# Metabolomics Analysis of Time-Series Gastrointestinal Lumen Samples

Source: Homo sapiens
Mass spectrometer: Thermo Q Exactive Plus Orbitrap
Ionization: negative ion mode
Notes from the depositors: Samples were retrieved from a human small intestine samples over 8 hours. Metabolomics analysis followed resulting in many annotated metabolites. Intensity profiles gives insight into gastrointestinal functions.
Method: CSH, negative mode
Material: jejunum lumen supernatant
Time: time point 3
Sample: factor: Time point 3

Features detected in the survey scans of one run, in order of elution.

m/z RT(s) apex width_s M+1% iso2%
118.0280 54 9.4e4 4 - -
146.0230 54 8.8e4 30 - -
141.0181 54 8.1e4 7 - -
586.3129 54 1.9e5 3 - -
218.0049 54 9.6e4 10 - -
214.0115 54 8.9e4 7 - -
139.0053 55 4.4e5 4 - -
527.3159 55 2.5e5 4 - -
240.8692 55 1.6e5 14 - -
237.8698 55 1.3e5 10 - -
210.9302 55 5.6e5 18 - -
220.9548 55 1.2e5 4 - -
297.1519 55 9.8e4 2 - -
251.1277 55 9.2e4 3 - -
526.3124 56 8.7e5 4 - -
634.2703 56 1.0e5 3 - -
227.2004 56 8.6e4 9 - -
414.8853 56 1.3e5 4 - -
206.1615 56 7.9e4 4 - -
232.9780 57 3.8e5 22 - -
201.9479 57 2.1e5 16 - -
295.2264 57 1.6e5 8 - -
140.9814 57 1.4e5 7 - -
297.9962 57 8.9e4 11 - -
369.2388 57 3.7e5 23 - -
435.3320 57 2.5e5 4 - -
114.9345 57 2.3e5 26 - -
200.9483 57 2.2e5 19 - -
116.9268 57 2.1e5 27 - -
213.0217 57 1.3e5 9 - -
137.0257 58 3.0e5 11 - -
647.2619 58 2.7e5 7 - -
238.9102 58 1.6e5 3 - -
562.3122 58 1.6e5 3 - -
459.3320 58 1.1e5 2 - -
290.9028 58 9.7e4 2 - -
281.1722 58 9.6e4 3 - -
173.9558 58 4.5e5 31 12 -
132.8661 58 9.7e4 3 - -
155.9452 59 2.7e5 30 - -
